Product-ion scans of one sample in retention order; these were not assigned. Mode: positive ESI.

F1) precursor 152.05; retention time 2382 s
58.0662(26)
59.0740(25)
64.0776(3)
70.0577(3)
152.0477(100)

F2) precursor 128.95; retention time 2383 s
55.0550(9)
62.9827(24)
69.0709(7)
83.0862(13)
84.0451(8)
128.9538(100)

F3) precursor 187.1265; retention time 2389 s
83.0864(16)
88.0224(100)
130.9388(3)
142.0696(3)
187.1267(41)

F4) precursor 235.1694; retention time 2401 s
52.9703(6)
57.0710(11)
117.8449(7)
126.0526(8)
179.1072(12)
235.1699(100)

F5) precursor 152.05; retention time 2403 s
58.0662(34)
59.0741(43)
70.0827(4)
109.0665(3)
152.0479(100)

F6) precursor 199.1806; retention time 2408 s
69.0709(29)
74.0974(100)
79.8961(4)
100.0764(20)
111.1176(9)
117.1023(4)
147.8420(4)
199.1817(28)

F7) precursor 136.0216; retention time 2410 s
81.0708(11)
93.0708(10)
95.0862(9)
106.0590(5)
107.0866(6)
109.1022(5)
136.0219(100)

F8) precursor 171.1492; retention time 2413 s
72.0453(52)
83.0865(8)
89.0717(100)
159.8772(3)
171.1496(95)

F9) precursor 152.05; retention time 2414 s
51.9397(2)
58.0661(27)
59.0739(29)
83.1184(3)
86.0587(3)
97.0653(5)
135.8678(3)
152.0477(100)

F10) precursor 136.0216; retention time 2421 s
75.8846(5)
81.0708(10)
93.0708(15)
96.0646(6)
136.0218(100)

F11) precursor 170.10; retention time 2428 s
72.0453(26)
89.0716(48)
93.0577(5)
152.8563(4)
170.0968(100)

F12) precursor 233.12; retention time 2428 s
50.9750(4)
69.0344(9)
84.9276(4)
88.0222(5)
149.0600(100)
150.0637(8)
205.1227(99)
233.1180(37)

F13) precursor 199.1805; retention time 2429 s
55.0552(3)
69.0709(21)
74.0973(100)
100.0763(25)
106.9365(3)
111.1174(16)
199.1817(27)

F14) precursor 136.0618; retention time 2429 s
81.0706(2)
93.0704(2)
136.0621(100)

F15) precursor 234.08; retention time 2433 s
57.0708(5)
77.9827(5)
84.9337(7)
128.9540(100)
144.9936(36)
149.0603(74)
205.1222(52)
206.1267(11)
234.0780(28)

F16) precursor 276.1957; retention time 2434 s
57.0710(44)
95.0338(6)
177.1274(16)
234.1854(100)
276.1963(29)

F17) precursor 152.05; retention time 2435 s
58.0662(24)
59.0740(31)
107.0868(2)
134.0612(3)
152.0475(100)

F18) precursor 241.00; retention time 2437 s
60.0453(4)
82.1101(3)
100.1224(3)
213.9926(26)
223.9767(12)
232.0030(14)
241.0036(100)

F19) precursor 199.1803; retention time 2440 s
55.0554(4)
61.0763(2)
69.0708(47)
71.0502(3)
72.0453(3)
74.0973(100)
82.1101(2)
83.0780(3)
83.0864(3)
100.0763(34)
111.1174(48)
199.1813(28)

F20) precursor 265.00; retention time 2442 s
66.0172(2)
223.9777(36)
237.9907(3)
241.9880(100)
242.0125(5)
256.0043(29)

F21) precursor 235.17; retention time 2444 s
71.0080(4)
113.0602(12)
128.9540(100)
235.1695(52)

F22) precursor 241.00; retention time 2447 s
60.0454(17)
65.9951(7)
212.8596(11)
213.9930(100)
223.9782(39)
232.0035(65)

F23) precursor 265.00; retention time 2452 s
53.0660(1)
125.1127(1)
169.1923(2)
196.9673(3)
214.9969(2)
223.9774(39)
241.9880(100)
256.0034(28)
265.0039(81)

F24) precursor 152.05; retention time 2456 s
52.0346(2)
58.0662(24)
59.0740(28)
74.0672(2)
75.9885(2)
120.0035(2)
152.0477(100)

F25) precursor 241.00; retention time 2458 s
60.0454(28)
61.0602(6)
155.0613(8)
212.8613(10)
213.9931(100)
223.9780(39)
232.0039(71)

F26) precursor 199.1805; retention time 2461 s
56.0136(2)
69.0711(17)
74.0974(100)
100.0766(30)
111.1174(15)
124.8561(2)
168.1806(2)
199.1813(30)

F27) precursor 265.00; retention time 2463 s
58.9658(1)
121.1059(1)
134.9774(1)
158.0149(1)
196.9671(1)
223.9777(31)
241.9880(100)
256.0036(26)

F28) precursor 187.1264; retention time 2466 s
83.0865(15)
88.0224(100)
139.0259(2)
187.1268(38)

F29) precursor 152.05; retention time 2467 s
58.0661(24)
59.0740(37)
100.9020(3)
152.0476(100)

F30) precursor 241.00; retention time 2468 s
50.0447(6)
60.0456(13)
66.0542(6)
86.1104(6)
109.8594(7)
213.9931(98)
223.9768(53)
232.0038(100)

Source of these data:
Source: Rhodospirillales_bacterium
MS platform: Q Exactive
Preparation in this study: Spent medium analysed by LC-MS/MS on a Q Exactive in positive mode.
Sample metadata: method: Q Exactive, positive mode, LC-MS/MS; treatment: bacterial isolate incubation in plant exudates; strain: URHD0017; material: spent medium
Data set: Avena isolates exudates uptake
